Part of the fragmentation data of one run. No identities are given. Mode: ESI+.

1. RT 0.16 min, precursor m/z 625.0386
393.9715,3%; 413.9790,1%; 415.9732,2%; 455.9875,2%; 475.9957,2%; 477.9901,4%; 540.0073,11%; 558.0168,4%; 622.0291,100%; 623.0319,18%

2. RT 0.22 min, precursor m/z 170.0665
68.9828,15%; 84.9603,100%; 85.9634,5%; 86.9930,24%; 88.9525,8%; 96.9895,5%; 102.9705,10%; 105.0036,18%; 110.0082,6%; 128.0200,9%

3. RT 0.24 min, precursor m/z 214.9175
84.0801,6%; 84.9601,100%; 98.9775,7%; 102.9708,12%; 109.9902,9%; 128.0034,18%; 140.9200,9%; 158.9278,32%; 163.9678,20%; 181.9808,17%

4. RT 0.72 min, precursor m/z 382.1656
84.9589,9%; 156.0337,9%; 174.0450,6%; 184.0281,74%; 185.0324,5%; 202.0389,100%; 203.0436,7%; 220.0509,35%; 283.0970,17%; 301.1057,6%

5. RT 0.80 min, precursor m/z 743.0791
122.0575,20%; 644.0121,100%; 645.0104,11%; 648.3391,5%; 705.9901,5%

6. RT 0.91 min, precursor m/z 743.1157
105.0703,13%; 106.0736,2%; 122.0959,15%; 123.1004,2%; 540.0054,3%; 622.0287,100%; 623.0317,15%; 624.0325,2%; 644.0085,4%

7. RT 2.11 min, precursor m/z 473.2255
116.0695,19%; 157.0990,7%; 195.0768,91%; 196.0818,5%; 223.0717,100%; 224.0745,27%; 232.1501,5%; 294.1421,13%; 322.1344,6%

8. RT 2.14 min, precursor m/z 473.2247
116.0706,14%; 133.0751,4%; 195.0771,57%; 196.0807,11%; 213.0845,4%; 223.0710,100%; 224.0723,15%; 232.1463,4%; 294.1461,13%; 322.1368,6%

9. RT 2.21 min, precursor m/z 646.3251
185.0910,11%; 201.1238,12%; 212.1047,30%; 230.1096,11%; 261.1214,25%; 341.1444,18%; 358.1722,100%; 359.1763,14%; 445.2014,33%; 644.0106,35%

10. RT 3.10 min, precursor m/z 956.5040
187.1053,20%; 328.1890,20%; 399.2207,36%; 459.2216,52%; 498.2921,24%; 626.3500,18%; 752.3923,29%; 770.4076,95%; 771.4031,39%; 956.5008,100%

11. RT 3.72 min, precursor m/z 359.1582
86.0961,18%; 166.0872,14%; 175.1210,7%; 180.1027,8%; 199.1835,6%; 206.1181,100%; 207.1212,14%; 217.1358,7%; 218.1184,23%; 235.1452,37%

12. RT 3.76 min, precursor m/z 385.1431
120.0811,2%; 124.0756,17%; 125.0798,2%; 138.0916,4%; 180.1019,100%; 181.1057,12%; 182.1077,2%; 260.0578,1%; 260.1255,3%; 303.1709,8%

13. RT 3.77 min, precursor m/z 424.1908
107.0847,1%; 124.0756,12%; 138.0915,2%; 162.0912,1%; 179.0938,2%; 180.1022,100%; 181.1051,14%; 254.0663,2%; 303.1725,12%; 349.1995,2%

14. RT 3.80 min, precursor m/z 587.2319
193.9212,10%; 211.9302,12%; 232.9691,8%; 461.2744,8%; 469.1623,13%; 487.1653,69%; 488.1707,14%; 505.1780,100%; 506.1814,26%; 558.0149,8%

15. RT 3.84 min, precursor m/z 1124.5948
215.1387,93%; 425.2777,49%; 601.2626,20%; 683.2983,80%; 684.3051,20%; 700.3227,90%; 701.3241,33%; 910.4653,47%; 911.4695,20%; 1124.5938,100%

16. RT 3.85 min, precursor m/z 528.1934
405.1934,8%; 485.1512,28%; 486.1584,8%; 487.1651,34%; 488.1750,10%; 503.1608,50%; 504.1664,16%; 505.1776,100%; 506.1801,20%; 507.1782,9%

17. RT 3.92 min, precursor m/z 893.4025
271.2060,12%; 283.2049,4%; 295.2065,4%; 313.2164,11%; 314.2197,2%; 331.2272,100%; 332.2305,23%; 333.2332,3%; 349.2377,43%; 350.2409,11%

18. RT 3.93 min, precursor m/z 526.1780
369.1744,6%; 387.1843,13%; 405.1974,8%; 423.2065,6%; 485.1516,51%; 486.1551,13%; 503.1626,100%; 504.1667,26%; 505.1649,9%; 521.1730,6%

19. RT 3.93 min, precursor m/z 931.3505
371.2206,39%; 372.2246,7%; 485.1529,29%; 503.1624,81%; 504.1673,26%; 505.1633,9%; 521.1699,8%; 833.3823,100%; 834.3853,52%; 835.3839,17%

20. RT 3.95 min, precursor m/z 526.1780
369.1753,9%; 387.1840,14%; 405.1948,14%; 423.2035,7%; 485.1534,53%; 486.1569,19%; 487.1553,6%; 503.1621,100%; 504.1626,27%; 505.1573,6%

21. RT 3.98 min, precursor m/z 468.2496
170.0918,2%; 180.1024,2%; 271.1425,5%; 285.1600,11%; 286.1637,2%; 343.1660,19%; 344.1733,100%; 345.1769,21%; 346.1786,2%; 468.2491,10%

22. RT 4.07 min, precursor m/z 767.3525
341.1497,8%; 501.1890,9%; 519.1985,100%; 520.2020,28%; 521.2071,6%; 642.2660,12%; 643.2713,10%; 644.2852,3%; 749.3417,4%; 767.3483,92%

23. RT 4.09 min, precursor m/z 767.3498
341.1507,2%; 501.1859,6%; 502.1828,2%; 519.1979,100%; 520.1998,29%; 521.2000,5%; 642.2668,11%; 643.2733,9%; 644.2802,4%; 767.3488,72%

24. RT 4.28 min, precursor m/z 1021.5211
343.1661,17%; 344.1712,3%; 466.2374,2%; 467.2429,5%; 468.2409,2%; 591.3183,100%; 592.3214,39%; 593.3255,7%; 594.3251,2%; 613.2987,2%

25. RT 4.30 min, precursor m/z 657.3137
164.0710,39%; 182.0814,100%; 193.1337,42%; 280.0804,47%; 333.1432,31%; 335.1591,33%; 345.1461,62%; 456.2123,34%; 516.2336,32%; 639.3021,30%

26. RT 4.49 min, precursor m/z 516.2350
257.1278,13%; 301.1545,100%; 302.1592,28%; 328.1411,19%; 329.1476,17%; 401.1730,21%; 429.1652,48%; 430.1680,18%; 462.2636,16%; 516.2342,41%

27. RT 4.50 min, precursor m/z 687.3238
271.1430,19%; 289.1534,35%; 301.1553,20%; 352.1044,26%; 354.1196,100%; 355.1222,21%; 427.1527,18%; 445.1614,36%; 562.2354,22%; 617.3043,25%

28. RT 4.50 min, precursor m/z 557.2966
162.0918,20%; 206.0815,100%; 223.1085,49%; 273.1223,15%; 291.1340,39%; 414.2026,10%; 416.2143,12%; 467.1418,11%; 485.1541,24%; 503.1638,9%

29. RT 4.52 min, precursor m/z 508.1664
329.1514,17%; 369.1751,35%; 387.1841,35%; 405.1960,53%; 467.1405,61%; 468.1432,23%; 485.1512,100%; 486.1547,27%; 503.1596,44%; 505.3067,19%

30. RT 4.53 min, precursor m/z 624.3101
393.9724,3%; 413.9763,2%; 415.9725,1%; 455.9883,2%; 475.9940,2%; 477.9890,4%; 540.0071,11%; 541.0096,1%; 558.0174,4%; 622.0287,100%

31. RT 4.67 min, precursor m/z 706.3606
343.1667,100%; 344.1696,17%; 458.2078,87%; 459.2105,37%; 466.2347,9%; 467.2390,12%; 591.3157,82%; 592.3214,35%; 593.3206,8%; 706.3587,45%

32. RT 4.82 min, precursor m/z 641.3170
180.1020,100%; 206.0797,24%; 208.0957,20%; 280.1183,26%; 303.1704,57%; 308.1134,96%; 309.1160,20%; 393.1667,26%; 398.2073,83%; 516.2337,40%

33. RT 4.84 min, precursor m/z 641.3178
180.1019,100%; 208.0968,27%; 217.1180,28%; 280.1177,20%; 301.1555,22%; 303.1702,53%; 308.1136,87%; 393.1694,22%; 398.2075,64%; 516.2316,30%

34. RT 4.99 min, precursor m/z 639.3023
148.0763,15%; 206.0820,17%; 223.1083,100%; 224.1093,15%; 301.1547,64%; 429.1667,50%; 430.1693,17%; 431.1812,76%; 516.2324,30%; 639.3038,24%

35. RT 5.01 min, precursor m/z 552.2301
393.2103,47%; 395.2269,97%; 411.2203,78%; 413.2358,95%; 414.2393,27%; 431.2445,42%; 491.1768,29%; 493.1941,100%; 509.1893,43%; 511.2025,77%

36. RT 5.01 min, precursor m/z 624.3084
393.9714,2%; 413.9789,2%; 455.9878,2%; 468.2145,2%; 475.9939,2%; 477.9902,4%; 498.2081,2%; 540.0060,11%; 558.0160,4%; 622.0286,100%

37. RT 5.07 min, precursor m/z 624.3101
301.1554,2%; 393.9711,3%; 415.9740,2%; 455.9882,2%; 468.2127,4%; 475.9940,2%; 477.9887,4%; 540.0067,10%; 558.0162,4%; 622.0287,100%

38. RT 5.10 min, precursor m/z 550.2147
411.2204,47%; 429.2330,50%; 447.2453,88%; 448.2455,23%; 509.1898,54%; 510.1932,19%; 527.1999,100%; 528.2003,37%; 545.2083,27%; 547.3228,16%

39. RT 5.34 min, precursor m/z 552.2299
395.2258,69%; 413.2365,93%; 414.2409,25%; 431.2480,34%; 493.1931,77%; 494.1965,21%; 511.2038,100%; 512.2080,26%; 529.2129,81%; 530.2173,21%

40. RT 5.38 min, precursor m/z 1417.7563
339.2689,5%; 357.2796,100%; 358.2826,26%; 375.2894,26%; 376.2936,6%; 749.5734,4%; 767.5817,7%; 768.5873,4%; 847.5391,5%; 865.5517,5%

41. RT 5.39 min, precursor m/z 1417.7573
339.2689,5%; 357.2793,100%; 358.2832,25%; 359.2865,4%; 375.2896,23%; 376.2936,5%; 473.2574,4%; 767.5824,7%; 847.5392,4%; 865.5493,5%

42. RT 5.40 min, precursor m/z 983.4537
397.2714,50%; 511.2040,21%; 517.2230,10%; 529.2156,33%; 530.2158,10%; 547.2256,10%; 787.5219,11%; 885.4850,100%; 886.4907,61%; 887.4897,16%

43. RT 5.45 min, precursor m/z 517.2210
142.9384,70%; 395.2253,21%; 397.2714,18%; 413.2362,74%; 414.2382,21%; 431.2437,83%; 449.2574,100%; 450.2583,32%; 467.2647,21%; 515.3651,14%

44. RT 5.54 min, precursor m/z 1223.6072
303.1694,3%; 508.2112,9%; 509.2143,3%; 615.3113,9%; 631.2810,100%; 632.2851,35%; 633.2838,8%; 635.2749,3%; 637.2983,7%; 1223.6099,33%

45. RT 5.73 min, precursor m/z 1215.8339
431.2512,5%; 805.5295,9%; 806.5356,4%; 823.5403,100%; 824.5444,54%; 825.5479,14%; 841.5510,30%; 842.5524,16%; 843.5560,5%; 1215.8309,13%

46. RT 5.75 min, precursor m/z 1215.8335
805.5303,3%; 806.5314,1%; 823.5400,100%; 824.5433,49%; 825.5457,15%; 826.5474,3%; 827.5351,2%; 1215.8311,2%

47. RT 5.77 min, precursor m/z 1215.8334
819.5067,3%; 820.5144,2%; 821.5242,43%; 822.5280,23%; 823.5401,100%; 824.5440,49%; 825.5456,13%; 826.5443,3%; 827.5365,2%; 1215.8348,1%

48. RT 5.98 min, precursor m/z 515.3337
429.2292,6%; 430.2322,2%; 447.2404,7%; 513.3543,9%; 515.3360,100%

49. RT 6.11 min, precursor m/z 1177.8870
339.2689,13%; 357.2795,100%; 358.2829,54%; 359.2859,7%; 375.2899,38%; 376.2934,10%; 767.5834,6%; 785.5933,29%; 786.5963,18%; 787.6005,5%

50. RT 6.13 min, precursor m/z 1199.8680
413.2672,2%; 415.2828,100%; 416.2862,26%; 417.2895,4%; 433.2935,13%; 434.2966,4%; 608.4200,2%; 807.5753,21%; 808.5793,11%; 809.5825,3%

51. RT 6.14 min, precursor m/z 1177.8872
339.2687,13%; 357.2794,100%; 358.2826,52%; 359.2856,7%; 375.2896,35%; 376.2930,9%; 393.3002,4%; 767.5828,6%; 785.5931,27%; 786.5960,15%

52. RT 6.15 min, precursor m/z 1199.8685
413.2667,19%; 414.2707,5%; 415.2825,100%; 416.2860,26%; 417.2888,4%; 433.2934,14%; 434.2963,3%; 807.5748,18%; 808.5781,10%; 809.5812,3%

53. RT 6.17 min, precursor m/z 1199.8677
413.2664,59%; 414.2694,16%; 415.2821,100%; 416.2859,26%; 417.2888,4%; 433.2928,14%; 434.2967,4%; 807.5745,14%; 808.5771,8%; 809.5787,2%

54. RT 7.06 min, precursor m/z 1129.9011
149.1333,3%; 223.1704,3%; 249.1849,3%; 263.2005,3%; 323.2733,5%; 341.2837,15%; 342.2890,4%; 359.2948,100%; 360.2980,26%; 361.3015,3%

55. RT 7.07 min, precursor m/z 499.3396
397.2421,19%; 398.2492,4%; 415.2538,33%; 416.2567,7%; 433.2622,49%; 434.2643,9%; 451.2731,65%; 452.2777,12%; 497.3624,5%; 499.3389,100%

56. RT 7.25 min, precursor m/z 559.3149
80.9467,9%; 499.3221,5%; 501.3511,100%; 502.3606,22%; 503.3577,9%; 517.3151,6%; 545.3092,5%

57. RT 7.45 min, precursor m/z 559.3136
383.2479,6%; 499.2998,5%; 501.3565,100%; 502.3534,25%; 521.3569,6%; 536.3323,5%

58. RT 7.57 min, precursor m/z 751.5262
572.4035,6%; 590.4213,100%; 591.4248,51%; 592.4294,27%; 593.4324,7%; 608.4360,25%; 609.4358,8%; 610.4418,9%; 626.4406,7%; 715.5104,12%

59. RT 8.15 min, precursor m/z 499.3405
481.3215,6%; 499.3412,100%

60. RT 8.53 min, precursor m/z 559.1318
184.8895,3%; 223.0605,5%; 225.0534,4%; 283.0494,3%; 286.0104,3%; 287.0066,3%; 355.0739,3%; 357.0711,6%; 358.0718,3%; 559.1306,100%

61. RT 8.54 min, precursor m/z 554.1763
223.0635,42%; 225.0414,29%; 267.0011,17%; 285.0096,25%; 299.0639,24%; 311.2971,21%; 355.0694,39%; 550.6257,31%; 551.6320,100%; 552.6365,21%

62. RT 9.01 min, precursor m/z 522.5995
522.5992,100%

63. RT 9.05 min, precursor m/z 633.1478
223.0620,6%; 285.0078,5%; 301.0615,5%; 355.0721,9%; 356.0704,9%; 357.0724,9%; 358.0750,4%; 360.0289,5%; 631.4441,4%; 633.1517,100%

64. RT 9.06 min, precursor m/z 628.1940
223.0644,50%; 224.0625,18%; 281.0515,22%; 285.0104,40%; 299.0601,39%; 355.0692,100%; 356.0702,44%; 357.0650,30%; 359.0288,23%; 371.1013,23%

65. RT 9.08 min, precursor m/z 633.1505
223.0630,7%; 225.0608,3%; 285.0090,3%; 299.0596,3%; 355.0706,7%; 356.0693,4%; 357.0685,11%; 358.0679,2%; 373.0989,3%; 633.1482,100%

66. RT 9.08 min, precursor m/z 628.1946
223.0632,53%; 225.0434,21%; 281.0527,17%; 285.0098,33%; 299.0623,40%; 355.0697,100%; 356.0689,35%; 357.0685,19%; 359.0305,17%; 371.1002,20%

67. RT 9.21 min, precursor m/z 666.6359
284.8184,6%; 309.2771,21%; 311.2954,100%; 312.2964,23%; 313.2994,6%; 663.4510,9%; 664.6196,7%; 666.6377,19%

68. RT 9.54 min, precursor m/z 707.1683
223.0637,4%; 287.0060,3%; 299.0625,3%; 300.0594,3%; 343.0205,3%; 355.0704,6%; 356.0719,6%; 357.0710,7%; 373.0950,4%; 707.1686,100%

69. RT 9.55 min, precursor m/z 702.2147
223.0636,40%; 285.0102,26%; 299.0626,36%; 355.0696,100%; 356.0709,35%; 357.0675,18%; 359.0300,29%; 360.0298,23%; 371.1017,34%; 429.0854,29%

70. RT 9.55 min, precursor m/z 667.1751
149.0474,23%; 225.0430,34%; 239.0950,19%; 311.2942,56%; 341.0175,52%; 355.0695,34%; 359.0273,100%; 360.0279,25%; 361.0283,18%; 429.0894,32%

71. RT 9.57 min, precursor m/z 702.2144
223.0634,45%; 281.0530,20%; 285.0083,27%; 299.0633,34%; 341.0186,17%; 355.0698,100%; 356.0689,24%; 359.0291,35%; 371.1039,23%; 429.0852,18%

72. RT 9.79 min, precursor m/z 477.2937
80.9481,11%; 147.1148,7%; 251.0444,9%; 253.0434,100%; 254.0446,10%; 271.0505,18%; 309.1031,57%; 310.1093,9%; 365.1683,40%; 461.2611,12%

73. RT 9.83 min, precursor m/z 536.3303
253.0437,31%; 281.2970,17%; 282.2797,100%; 283.2826,22%; 299.3058,20%; 309.1043,49%; 310.1059,13%; 365.1670,52%; 366.1693,22%; 499.2759,15%

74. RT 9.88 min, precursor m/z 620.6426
331.9517,10%; 393.9709,20%; 413.9786,16%; 415.9726,14%; 455.9870,19%; 475.9924,20%; 477.9888,29%; 540.0058,100%; 541.0079,12%; 558.0164,26%

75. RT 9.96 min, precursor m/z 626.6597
190.9009,15%; 456.9930,11%; 476.9961,10%; 478.9919,12%; 541.0094,23%; 542.0017,12%; 559.0195,9%; 623.0300,100%; 624.0353,77%; 625.0351,14%

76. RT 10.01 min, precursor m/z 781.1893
281.0493,4%; 285.0106,4%; 299.0624,7%; 355.0703,14%; 356.0714,7%; 357.0661,10%; 359.0313,5%; 371.0998,5%; 431.0908,4%; 781.1868,100%

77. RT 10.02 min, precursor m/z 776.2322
223.0640,33%; 281.0513,23%; 285.0113,22%; 299.0623,37%; 355.0699,100%; 356.0698,25%; 357.0660,24%; 359.0298,32%; 371.1008,38%; 429.0890,28%

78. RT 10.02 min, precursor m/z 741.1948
147.0664,25%; 149.0452,31%; 167.0554,25%; 221.0840,25%; 239.0949,35%; 281.0511,60%; 299.0638,100%; 341.0170,26%; 359.0295,52%; 415.0353,33%

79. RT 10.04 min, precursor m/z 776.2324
223.0640,54%; 281.0506,27%; 285.0091,23%; 299.0623,34%; 355.0688,100%; 356.0704,43%; 359.0294,46%; 371.1016,36%; 372.1021,13%; 429.0845,22%

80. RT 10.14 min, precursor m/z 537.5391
256.2661,5%; 281.2949,12%; 282.2794,100%; 283.2823,21%; 299.3087,12%; 318.7895,9%; 371.1606,6%; 381.8024,6%; 408.7829,6%; 453.7853,8%

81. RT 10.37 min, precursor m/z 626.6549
190.9027,11%; 355.0725,9%; 456.9910,7%; 477.9812,6%; 479.9901,6%; 541.0075,22%; 622.0325,10%; 623.0327,100%; 624.0383,91%; 625.0320,11%

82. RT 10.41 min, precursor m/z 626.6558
267.9427,7%; 476.9975,7%; 477.9956,6%; 478.9913,6%; 541.0090,26%; 542.0120,11%; 559.0175,8%; 623.0342,100%; 624.0333,84%; 625.0366,8%

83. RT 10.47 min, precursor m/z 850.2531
223.0629,25%; 285.0100,17%; 299.0627,31%; 355.0705,100%; 356.0714,33%; 357.0673,22%; 359.0291,30%; 371.1013,37%; 372.1016,15%; 429.0894,24%

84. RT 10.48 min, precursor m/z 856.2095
223.0626,18%; 299.0651,16%; 300.0605,11%; 355.0723,30%; 356.0667,28%; 357.0679,50%; 358.0674,20%; 359.0295,16%; 431.0844,14%; 856.2084,100%

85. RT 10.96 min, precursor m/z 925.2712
223.0624,20%; 299.0611,20%; 355.0691,100%; 356.0723,32%; 357.0690,15%; 359.0306,28%; 371.1008,40%; 372.1024,17%; 429.0900,30%; 922.0039,27%

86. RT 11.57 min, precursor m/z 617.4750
80.9481,3%; 413.9780,4%; 475.9934,5%; 477.9911,5%; 540.0059,15%; 559.4560,4%; 559.5178,100%; 560.5221,37%; 561.5228,5%; 615.5841,16%

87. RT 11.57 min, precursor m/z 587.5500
585.5202,5%; 587.5458,100%

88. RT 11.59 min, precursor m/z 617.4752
393.9707,2%; 475.9973,2%; 477.9910,2%; 540.0071,6%; 558.0147,4%; 559.5176,100%; 560.4630,2%; 560.5208,28%; 561.5216,5%; 615.5832,5%

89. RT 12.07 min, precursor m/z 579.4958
90.9760,8%; 158.9621,7%; 184.8893,5%; 196.8685,5%; 206.8939,10%; 208.8943,6%; 216.9218,9%; 226.9551,6%; 579.4976,100%

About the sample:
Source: Acinonyx jubatus
Acquired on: maXis
Study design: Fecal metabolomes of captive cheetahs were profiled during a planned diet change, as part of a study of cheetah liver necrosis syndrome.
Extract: 50% methanol
Method: C18 UHPLC, maXis Q-TOF, positive mode
Treatment: diet transition phase 2
Material: feces
Title: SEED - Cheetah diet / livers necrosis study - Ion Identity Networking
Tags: cheetah, liver, diet, food, fecal
Accession: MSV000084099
